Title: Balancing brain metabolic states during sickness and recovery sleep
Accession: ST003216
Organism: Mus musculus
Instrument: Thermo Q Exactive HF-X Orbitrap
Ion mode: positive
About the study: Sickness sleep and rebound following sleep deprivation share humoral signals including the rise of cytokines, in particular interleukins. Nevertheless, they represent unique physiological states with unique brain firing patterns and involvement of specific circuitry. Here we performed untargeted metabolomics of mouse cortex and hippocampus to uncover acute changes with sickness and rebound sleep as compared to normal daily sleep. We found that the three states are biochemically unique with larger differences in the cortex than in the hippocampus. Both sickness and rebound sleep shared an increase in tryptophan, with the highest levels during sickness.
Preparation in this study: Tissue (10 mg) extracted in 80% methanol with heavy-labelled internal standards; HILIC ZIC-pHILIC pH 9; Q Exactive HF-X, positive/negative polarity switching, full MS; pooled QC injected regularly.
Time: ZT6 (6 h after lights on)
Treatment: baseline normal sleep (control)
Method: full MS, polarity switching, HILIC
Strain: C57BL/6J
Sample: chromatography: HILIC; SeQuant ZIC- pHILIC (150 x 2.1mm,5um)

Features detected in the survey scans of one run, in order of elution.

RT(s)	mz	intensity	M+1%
554	224.9377	1.7e6	-
554	456.8537	5.8e5	-
554	348.8755	4.8e5	-
554	392.8823	3.5e5	-
554	301.9308	2.8e5	-
554	241.9641	2.7e5	-
554	516.8204	2.0e5	-
554	310.9005	2.0e5	-
554	455.8576	1.9e5	-
554	201.9930	1.8e5	-
554	452.8489	1.7e5	-
554	414.8643	1.4e5	-
554	365.9023	1.4e5	-
554	520.8252	1.4e5	-
554	396.8542	1.2e5	-
555	160.9664	3.1e6	-
555	345.0711	1.4e6	15
555	284.9042	1.0e6	-
555	212.1193	5.7e5	-
555	360.1493	5.2e5	-
555	396.8869	4.3e5	-
555	288.9089	4.1e5	-
555	206.9274	3.9e5	-
555	300.9090	3.3e5	-
555	328.9110	3.3e5	-
555	250.9340	3.2e5	-
555	212.1041	2.2e5	-
555	311.0181	2.1e5	-
555	314.9049	1.6e5	-
555	408.8869	1.5e5	-
555	310.0340	1.5e5	-
555	114.0549	1.2e5	-
556	177.9930	6.9e5	-
556	184.0732	4.1e5	-
556	220.9330	3.7e5	-
556	186.9629	2.9e5	-
556	310.8908	2.2e5	-
556	212.0792	1.8e5	-
556	82.9892	1.4e5	-
556	350.9039	1.3e5	-
556	395.8908	1.2e5	-
556	388.8679	1.1e5	-
557	91.0493	2.1e6	-
557	246.9196	6.2e5	-
557	370.8575	1.8e5	-
557	126.9530	1.5e5	-
557	159.1509	1.5e5	-
557	85.0283	1.4e5	-
557	285.9040	1.1e5	-
558	212.0706	5.6e5	-
558	123.1167	5.5e5	-
558	176.0553	4.9e5	-
558	133.0598	3.3e5	-
558	161.0547	2.4e5	-
558	362.9853	1.5e5	-
558	140.1433	1.4e5	-
559	79.0430	2.3e6	-
559	179.0653	1.5e6	-
559	212.1022	4.7e5	-
559	137.0548	3.9e5	-
559	158.1374	3.1e5	-
559	76.0303	3.0e5	-
559	322.8909	2.8e5	-
559	180.0487	2.7e5	-
559	180.0739	2.5e5	-
559	102.0370	1.9e5	-
559	324.8967	1.8e5	-
559	85.0647	1.8e5	-
559	180.0621	1.6e5	-
560	120.0475	5.2e5	-
560	180.0649	3.6e5	-
560	283.1316	3.5e5	-
560	158.1697	3.2e5	-
560	86.0640	2.8e5	-
560	181.0656	1.8e5	-
560	315.0187	1.8e5	-
560	481.1708	1.6e5	-
560	483.1190	1.5e5	-
560	161.0371	1.2e5	-
561	92.0463	1.9e6	-
561	202.0505	1.7e6	-
561	289.1180	1.0e6	-
561	318.1162	8.3e5	-
561	77.0273	5.7e5	-
561	138.0520	5.3e5	-
561	109.0536	4.2e5	-
561	258.1042	4.1e5	-
561	134.0447	3.9e5	-
561	180.0886	2.3e5	-
561	141.0594	2.2e5	-
561	218.0244	1.9e5	-
561	255.0067	1.8e5	-
561	355.9788	1.8e5	-
561	452.1726	1.8e5	-
561	158.1591	1.5e5	-
561	112.0611	1.4e5	-
561	348.1881	1.2e5	-
561	136.0756	1.2e5	-
561	454.1206	1.2e5	-
563	180.0638	2.8e5	-
